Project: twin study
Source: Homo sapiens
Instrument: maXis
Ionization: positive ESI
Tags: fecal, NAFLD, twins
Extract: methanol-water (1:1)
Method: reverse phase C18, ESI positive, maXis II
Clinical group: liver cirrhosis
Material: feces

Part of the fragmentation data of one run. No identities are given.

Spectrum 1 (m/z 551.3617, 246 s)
mass | Relative
549.3451 | 10
548.3667 | 7
513.3511 | 5
426.2753 | 15
305.1857 | 18
303.1753 | 8
302.1920 | 6
301.1912 | 18
260.1823 | 16
259.1823 | 54
241.1695 | 6
181.1053 | 14
180.1014 | 100
138.0879 | 5
137.1192 | 5
136.1115 | 47
134.0970 | 11
126.0906 | 6
124.0723 | 12
121.0902 | 7
120.0824 | 11
95.0845 | 6

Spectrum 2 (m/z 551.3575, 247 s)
mass | Relative
549.3787 | 4
549.3427 | 6
548.3674 | 5
497.3584 | 4
427.2774 | 3
426.2734 | 13
306.1845 | 5
305.1850 | 19
303.1706 | 7
302.1880 | 4
301.1912 | 6
300.1780 | 4
260.1818 | 12
259.1797 | 100
227.1503 | 3
181.1061 | 12
180.1008 | 87
137.1141 | 5
136.1104 | 33
124.0754 | 6
121.0887 | 7
120.0855 | 3

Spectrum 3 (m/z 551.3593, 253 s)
mass | Relative
549.3695 | 2
426.2758 | 5
306.1896 | 2
305.1845 | 13
301.1886 | 5
300.1853 | 3
260.1831 | 4
259.1801 | 32
225.1338 | 2
198.1105 | 2
181.1054 | 15
180.1012 | 100
150.0908 | 2
138.0895 | 3
137.1150 | 2
136.1125 | 26
134.0973 | 3
126.0905 | 3
124.0753 | 2
121.0887 | 7
120.0806 | 5
83.0852 | 3

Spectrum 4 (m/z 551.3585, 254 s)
mass | Relative
549.3470 | 6
548.3596 | 9
427.2723 | 4
305.1833 | 9
301.1874 | 8
277.2093 | 3
260.1847 | 7
259.1787 | 26
249.1808 | 3
221.1453 | 3
186.1357 | 3
181.1044 | 11
180.1010 | 100
139.1108 | 4
138.0904 | 5
136.1093 | 18
135.1170 | 4
131.0871 | 5
126.0918 | 5
124.0765 | 4
121.0877 | 5
109.0653 | 3

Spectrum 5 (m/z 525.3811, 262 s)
mass | Relative
523.3604 | 100
522.3475 | 73
508.3742 | 50
507.3732 | 66
487.3318 | 59
471.3474 | 56
469.3352 | 67
277.2165 | 48
251.2080 | 50
245.0487 | 59
239.1616 | 72
219.1367 | 43
205.1565 | 54
173.1326 | 69
171.1146 | 45
165.0914 | 70
159.1168 | 62
149.0950 | 45
145.1013 | 87
143.0860 | 56
93.0705 | 49
81.0676 | 44

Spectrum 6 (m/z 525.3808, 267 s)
mass | Relative
523.2982 | 42
522.3454 | 42
507.3667 | 66
504.3439 | 51
489.3566 | 100
487.3473 | 57
471.3557 | 61
469.3329 | 44
317.2401 | 44
251.2024 | 88
249.1840 | 61
223.1689 | 78
221.1515 | 60
207.1381 | 45
137.0963 | 50
131.0870 | 50
121.0626 | 43
109.1003 | 52
99.0802 | 76
95.0874 | 69
93.0694 | 48
81.0692 | 62

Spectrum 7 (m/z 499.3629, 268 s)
mass | Relative
497.3029 | 75
483.3174 | 38
463.3390 | 79
445.3297 | 88
443.3150 | 39
347.2976 | 42
343.2652 | 44
333.2778 | 74
292.1976 | 41
239.1680 | 49
223.1686 | 52
191.1460 | 42
171.1148 | 46
161.1341 | 37
161.0987 | 36
145.1027 | 55
131.0831 | 71
129.0714 | 43
121.1002 | 48
101.0594 | 39
95.0858 | 58
81.0700 | 100

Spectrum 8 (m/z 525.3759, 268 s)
mass | Relative
523.3620 | 100
522.3478 | 98
507.3747 | 73
506.3521 | 47
505.3427 | 41
490.3609 | 42
489.3558 | 95
487.3394 | 56
473.3577 | 70
471.3456 | 57
343.2253 | 39
333.2390 | 46
249.1828 | 46
223.1722 | 63
163.1129 | 41
157.1008 | 41
133.1010 | 44
121.1013 | 58
113.0959 | 67
99.0821 | 49
95.0860 | 93
81.0715 | 73

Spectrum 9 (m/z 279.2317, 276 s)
mass | Relative
279.2338 | 100
277.2175 | 16
272.1589 | 12
270.1677 | 14
261.2180 | 29
260.2000 | 13
260.1535 | 14
258.1388 | 11
257.1425 | 15
243.2155 | 12
240.1655 | 11
232.9605 | 13
230.1412 | 12
172.0871 | 12
168.1001 | 18
167.1077 | 33
163.1496 | 23
109.0995 | 17
96.0892 | 25
95.0860 | 31
94.0716 | 12
79.0540 | 17

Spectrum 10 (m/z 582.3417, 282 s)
mass | Relative
562.3474 | 4
357.2812 | 14
261.1884 | 3
247.1689 | 4
216.1798 | 3
209.0614 | 6
208.0604 | 69
199.1503 | 4
190.0505 | 20
189.1574 | 3
163.0583 | 9
162.0544 | 100
144.0442 | 3
140.0665 | 3
134.0581 | 4
133.1001 | 3
121.1014 | 5
107.0836 | 5
95.0852 | 7
93.0707 | 3
83.0844 | 3
81.0655 | 4

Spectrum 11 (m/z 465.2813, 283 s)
mass | Relative
465.2823 | 100
445.3266 | 19
433.3488 | 10
391.2400 | 21
318.2115 | 12
317.2044 | 25
278.2185 | 10
243.1801 | 12
189.1276 | 14
173.0942 | 17
171.1066 | 13
165.0901 | 11
157.0975 | 11
149.1338 | 10
149.0950 | 9
145.1032 | 21
141.0670 | 14
131.0867 | 12
109.1000 | 10
95.0855 | 15
81.0703 | 10
79.0541 | 13

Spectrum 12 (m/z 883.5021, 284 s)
mass | Relative
756.3855 | 5
593.3170 | 6
592.3193 | 18
591.3157 | 62
589.2924 | 5
579.3146 | 4
565.3112 | 4
466.2294 | 7
465.2274 | 3
464.2216 | 6
305.1872 | 7
301.1457 | 5
300.1422 | 13
299.1389 | 100
287.1424 | 5
271.1438 | 3
240.1179 | 5
225.0990 | 3
212.1347 | 3
212.1036 | 3
194.1128 | 4
180.1017 | 34

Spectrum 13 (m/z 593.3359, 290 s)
mass | Relative
591.3799 | 5
533.3679 | 3
305.1866 | 7
303.1609 | 3
302.1597 | 13
301.1548 | 100
300.1428 | 7
299.1401 | 36
274.1645 | 2
273.1597 | 14
271.1448 | 5
259.1427 | 3
227.1173 | 2
214.1494 | 7
213.1355 | 6
212.0943 | 3
211.1246 | 2
199.1221 | 2
198.1141 | 4
181.1068 | 3
180.1017 | 54
120.0818 | 5

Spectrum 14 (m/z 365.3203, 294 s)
mass | Relative
365.3200 | 100
363.2903 | 5
363.2487 | 12
351.2319 | 4
332.1491 | 3
323.2756 | 7
319.1178 | 3
309.2600 | 9
297.2613 | 5
284.2429 | 8
283.2420 | 18
257.2216 | 5
253.1918 | 4
252.1791 | 8
227.1794 | 4
211.1490 | 13
196.1194 | 7
193.1225 | 4
182.1053 | 3
171.1086 | 5
155.0835 | 6
81.0623 | 3

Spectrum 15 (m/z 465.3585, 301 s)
mass | Relative
465.3569 | 56
447.3433 | 27
413.2992 | 18
408.3046 | 18
349.3167 | 18
292.2333 | 18
291.2330 | 100
249.1871 | 24
239.1464 | 18
205.1546 | 18
191.1423 | 25
191.1087 | 18
167.1079 | 20
163.1487 | 19
155.0101 | 66
139.1129 | 75
131.0847 | 25
123.1187 | 25
119.0845 | 19
109.0998 | 18
95.0837 | 24
79.0522 | 18

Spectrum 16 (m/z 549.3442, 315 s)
mass | Relative
547.4346 | 4
547.3527 | 5
535.4128 | 3
305.1904 | 3
289.2147 | 3
259.1722 | 4
258.1686 | 22
257.1647 | 100
242.1438 | 3
240.1383 | 4
229.1679 | 13
227.1169 | 9
214.1380 | 3
213.1055 | 3
212.1374 | 3
204.0785 | 4
200.1252 | 5
199.1221 | 10
185.1023 | 7
180.1029 | 15
138.0906 | 3
126.0564 | 3

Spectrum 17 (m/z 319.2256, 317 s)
mass | Relative
319.2252 | 100
317.3230 | 11
317.1647 | 6
313.1468 | 8
308.1330 | 9
297.1312 | 7
282.2378 | 9
280.9921 | 4
276.2435 | 6
273.2701 | 7
264.1722 | 5
213.1585 | 7
194.1220 | 4
183.1100 | 6
179.0659 | 6
169.1194 | 6
159.1127 | 5
143.0680 | 6
123.0805 | 5
111.0797 | 6
109.0994 | 5
75.0640 | 12

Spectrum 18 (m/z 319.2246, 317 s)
mass | Relative
319.2264 | 100
317.3219 | 11
308.2736 | 5
306.1584 | 5
304.2166 | 7
298.1838 | 8
293.0498 | 5
287.1192 | 5
286.1706 | 7
285.2365 | 9
265.1831 | 10
237.2297 | 7
237.0872 | 6
231.0967 | 7
229.0315 | 7
215.1835 | 7
187.1464 | 9
135.0778 | 7
129.0716 | 7
119.0814 | 11
97.9903 | 8
95.0855 | 16

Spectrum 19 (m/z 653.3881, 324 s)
mass | Relative
653.3868 | 100
651.4828 | 4
651.4532 | 4
651.3193 | 3
596.4156 | 3
595.3802 | 16
567.2682 | 5
536.1298 | 2
510.5102 | 2
484.7038 | 2
449.3085 | 2
365.1400 | 3
331.1657 | 3
304.2383 | 3
279.1276 | 2
261.2464 | 2
259.1231 | 2
165.0978 | 3
163.0746 | 3
144.0708 | 2
141.0154 | 4
82.0662 | 2

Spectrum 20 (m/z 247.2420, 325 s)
mass | Relative
247.2430 | 100
245.1037 | 7
243.1328 | 8
219.2057 | 6
218.0343 | 7
186.1046 | 10
172.0385 | 11
163.1464 | 18
149.1311 | 38
138.1331 | 12
135.1134 | 16
122.1095 | 13
121.1026 | 33
95.0821 | 20
93.0702 | 27
81.0714 | 19
80.0574 | 15
79.0527 | 24

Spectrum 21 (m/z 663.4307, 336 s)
mass | Relative
663.4286 | 100
661.4951 | 3
661.4175 | 6
660.5769 | 2
659.4468 | 2
607.4309 | 2
606.4253 | 6
605.4230 | 20
528.3621 | 2
522.5233 | 12
333.1519 | 2
271.1652 | 2
241.1352 | 2
227.1041 | 2
224.0856 | 2
177.1290 | 2
169.1092 | 2
165.0874 | 2
160.0093 | 2
142.0303 | 2
134.0972 | 2
97.1009 | 2

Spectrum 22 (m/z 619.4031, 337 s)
mass | Relative
619.4051 | 35
617.3978 | 2
617.3677 | 1
563.4020 | 2
562.4166 | 4
561.3938 | 8
323.2416 | 3
323.1673 | 1
322.2443 | 22
321.3750 | 1
321.2401 | 100
321.1337 | 1
300.2580 | 1
119.0845 | 1

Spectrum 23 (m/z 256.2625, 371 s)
mass | Relative
256.2644 | 100
240.1691 | 9
240.0171 | 8
232.0320 | 8
187.1110 | 6
175.1477 | 7
131.0699 | 8
121.0934 | 5
109.1004 | 8
94.9444 | 7
91.0952 | 12
83.0859 | 14

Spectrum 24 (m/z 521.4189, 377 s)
mass | Relative
521.4243 | 100
519.3762 | 24
514.3926 | 14
510.3388 | 13
501.3895 | 21
455.3335 | 14
365.3150 | 18
361.2891 | 23
356.3073 | 15
348.3002 | 14
347.2999 | 22
327.2740 | 14
279.2320 | 30
185.1347 | 13
157.0966 | 16
131.0867 | 18
123.1134 | 21
121.0995 | 27
107.0873 | 13
95.0832 | 19
83.0853 | 15
81.0686 | 20

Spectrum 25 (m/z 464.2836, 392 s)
mass | Relative
464.2863 | 100
448.3503 | 5
397.2744 | 5
368.1911 | 6
354.1635 | 7
339.2674 | 16
315.1414 | 9
279.2352 | 6
262.1123 | 6
223.1646 | 7
221.1974 | 5
215.1797 | 6
201.1642 | 12
191.1035 | 6
183.0397 | 6
159.1171 | 5
149.1355 | 8
147.1175 | 7
137.0991 | 8
126.0233 | 17
121.1026 | 7
81.0745 | 7

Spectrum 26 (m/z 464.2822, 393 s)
mass | Relative
464.2775 | 100
431.3554 | 16
339.2661 | 24
305.2065 | 13
264.1169 | 18
263.1606 | 11
243.2142 | 13
231.1699 | 11
208.0548 | 15
201.1680 | 19
191.1414 | 14
189.1606 | 22
183.1134 | 11
175.1454 | 16
165.0925 | 13
163.1538 | 14
162.1460 | 12
149.1289 | 24
133.0997 | 25
126.0244 | 28
107.0850 | 12
81.0709 | 14

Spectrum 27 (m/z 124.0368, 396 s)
mass | Relative
106.0143 | 100
99.9567 | 53
96.9454 | 47
83.0602 | 66

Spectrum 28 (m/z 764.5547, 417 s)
mass | Relative
635.5037 | 6
466.2943 | 7
465.2872 | 31
464.2826 | 100
355.2696 | 7
339.2551 | 7
297.2229 | 8
215.1781 | 8
211.1488 | 6
208.0612 | 7
203.1437 | 8
201.1614 | 12
189.1597 | 6
187.1496 | 7
183.1205 | 5
161.1338 | 12
147.1182 | 9
135.1168 | 7
131.0840 | 5
126.0207 | 19
121.1034 | 7
112.0321 | 6

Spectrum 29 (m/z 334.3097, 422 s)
mass | Relative
334.3069 | 100
310.8974 | 6
300.2006 | 8
292.2570 | 5
267.7570 | 6
243.2089 | 7
205.1196 | 6
182.1542 | 5
111.1150 | 9
104.9648 | 5
98.0593 | 8
95.0837 | 7
82.0739 | 10
81.0698 | 10
81.0321 | 10
79.0402 | 9

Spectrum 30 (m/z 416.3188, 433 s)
mass | Relative
416.3157 | 100
398.2375 | 6
342.3095 | 6
342.2807 | 12
341.2826 | 42
324.2779 | 10
323.2786 | 9
320.2078 | 7
294.2039 | 13
266.1733 | 9
217.1988 | 7
215.1800 | 11
213.1589 | 5
212.1320 | 6
173.1342 | 6
161.1308 | 7
159.1109 | 11
151.0733 | 6
135.1193 | 6
119.0865 | 6
93.0723 | 9
76.0372 | 16

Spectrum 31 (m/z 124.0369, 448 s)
mass | Relative
124.0373 | 100
116.9804 | 23

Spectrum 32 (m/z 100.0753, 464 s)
mass | Relative
100.0755 | 100
97.0114 | 13

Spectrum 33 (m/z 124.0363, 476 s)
mass | Relative
124.0863 | 100
124.0374 | 41
123.0948 | 6

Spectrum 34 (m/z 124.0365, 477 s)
mass | Relative
124.0359 | 100
83.0600 | 54

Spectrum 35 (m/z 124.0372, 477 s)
mass | Relative
124.0875 | 100
124.0674 | 6
124.0381 | 37
123.1048 | 9
123.0845 | 5

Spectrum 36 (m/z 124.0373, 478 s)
mass | Relative
124.0364 | 100
83.0637 | 76

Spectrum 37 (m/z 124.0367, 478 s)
mass | Relative
124.0382 | 100
83.0598 | 13

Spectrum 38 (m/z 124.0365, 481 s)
mass | Relative
124.0845 | 100
124.0418 | 12
123.0909 | 5

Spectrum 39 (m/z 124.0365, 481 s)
mass | Relative
124.0384 | 100
112.0363 | 11

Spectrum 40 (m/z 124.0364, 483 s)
mass | Relative
124.0848 | 100
124.0342 | 34
123.0766 | 15

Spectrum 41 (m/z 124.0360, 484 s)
mass | Relative
124.0353 | 100
106.0105 | 29

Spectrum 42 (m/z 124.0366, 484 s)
mass | Relative
84.0612 | 100

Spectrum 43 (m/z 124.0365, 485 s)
mass | Relative
124.0855 | 100
124.0352 | 27
123.0900 | 23

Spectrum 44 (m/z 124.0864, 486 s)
mass | Relative
124.0863 | 100
109.0892 | 7

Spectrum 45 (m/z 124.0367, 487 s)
mass | Relative
124.0370 | 100
85.0381 | 25

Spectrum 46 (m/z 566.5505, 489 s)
mass | Relative
566.5495 | 3
564.5360 | 19
552.5392 | 2
549.5477 | 18
548.5405 | 37
531.5372 | 3
530.5289 | 5
518.5327 | 5
310.3183 | 3
299.2764 | 4
298.2747 | 11
292.2987 | 4
284.2903 | 4
283.2802 | 3
282.2769 | 13
280.2669 | 5
266.2749 | 3
265.2711 | 25
264.2698 | 100
252.2704 | 9
97.1010 | 3
95.0871 | 6

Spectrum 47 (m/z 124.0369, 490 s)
mass | Relative
124.0338 | 100
83.0587 | 46

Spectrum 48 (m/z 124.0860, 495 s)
mass | Relative
124.2294 | 2
124.0866 | 100
124.0384 | 24
123.2913 | 1
123.0913 | 16

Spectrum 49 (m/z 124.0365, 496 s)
mass | Relative
124.0387 | 100
83.0596 | 100

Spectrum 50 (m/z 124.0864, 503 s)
mass | Relative
124.0853 | 100
109.0494 | 5

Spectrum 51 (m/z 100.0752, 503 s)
mass | Relative
100.0750 | 100
97.0089 | 17

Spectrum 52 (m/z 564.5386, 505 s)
mass | Relative
564.5339 | 100
561.5228 | 5
561.3992 | 4
551.5624 | 5
550.5568 | 28
549.5488 | 5
548.5448 | 15
546.5236 | 4
530.5354 | 4
518.5339 | 4
310.3127 | 9
299.2780 | 13
298.3187 | 11
298.2745 | 72
282.2812 | 12
281.2549 | 5
280.2644 | 40
265.2777 | 8
264.2690 | 39
252.2596 | 4
119.0836 | 7
95.0819 | 4

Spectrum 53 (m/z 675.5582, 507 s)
mass | Relative
375.2914 | 4
359.2809 | 4
358.2838 | 20
357.2791 | 100
339.2690 | 12
321.2573 | 3
284.2659 | 5
283.2640 | 19
265.2547 | 6
261.1860 | 4
215.1802 | 3
195.1366 | 3
175.1518 | 3
163.1463 | 3
161.1342 | 3
149.1326 | 4
147.1176 | 3
135.1166 | 5
133.1011 | 3
121.1013 | 3
119.0851 | 3
109.1007 | 3

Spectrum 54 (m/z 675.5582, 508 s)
mass | Relative
375.2891 | 4
359.2879 | 3
358.2828 | 27
357.2797 | 100
339.2673 | 12
321.2556 | 2
311.2752 | 4
284.2658 | 5
283.2634 | 25
265.2586 | 5
261.1842 | 4
247.2428 | 2
247.1700 | 2
215.1796 | 3
201.1639 | 3
175.1493 | 4
163.1487 | 4
161.1320 | 3
149.1319 | 3
147.1162 | 3
135.1170 | 3
121.1023 | 3

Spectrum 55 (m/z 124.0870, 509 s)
mass | Relative
124.0871 | 100
84.0567 | 3

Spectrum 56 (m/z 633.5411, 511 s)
mass | Relative
633.5416 | 100
631.6226 | 2
631.5300 | 66
631.3736 | 2
631.2321 | 3
630.4761 | 2
542.4861 | 2
525.4675 | 3
323.2501 | 3
321.2400 | 5
312.2994 | 2
287.2809 | 2
264.2638 | 4
263.2410 | 2
223.1908 | 2
221.1214 | 2
208.0766 | 2
195.1049 | 1
191.1849 | 2
173.0155 | 2
149.0238 | 2
123.0780 | 2

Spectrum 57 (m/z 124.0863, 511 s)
mass | Relative
124.0862 | 100
83.0604 | 12

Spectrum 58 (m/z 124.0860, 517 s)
mass | Relative
124.0855 | 100
84.0504 | 3
83.0609 | 2

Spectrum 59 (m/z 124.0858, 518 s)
mass | Relative
124.0852 | 100
96.0542 | 2
83.0622 | 2

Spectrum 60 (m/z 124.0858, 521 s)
mass | Relative
124.0870 | 100
107.0588 | 4
105.0698 | 4

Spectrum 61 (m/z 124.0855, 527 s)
mass | Relative
124.0851 | 100
83.0581 | 3

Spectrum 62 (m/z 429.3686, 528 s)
mass | Relative
429.3719 | 100
427.2141 | 4
411.3584 | 6
401.3383 | 5
373.3083 | 6
317.2425 | 5
303.2250 | 7
289.1996 | 5
275.2065 | 4
233.1500 | 6
205.1199 | 13
191.1038 | 6
178.0978 | 4
177.0840 | 4
176.0988 | 3
175.1104 | 7
167.0678 | 11
166.0942 | 12
165.0893 | 72
163.1076 | 10
149.0939 | 9
123.0740 | 4

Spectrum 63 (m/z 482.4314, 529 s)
mass | Relative
482.4348 | 100
480.5436 | 2
479.4383 | 3
479.4005 | 3
466.4337 | 3
465.4095 | 6
464.4225 | 4
410.3620 | 2
349.1541 | 2
341.2901 | 2
328.2606 | 3
257.2187 | 2
240.2603 | 4
175.1290 | 2
147.1066 | 4
132.0820 | 2
123.1158 | 2
111.0731 | 2
109.1009 | 3
107.0862 | 2
99.0451 | 2
83.0844 | 8
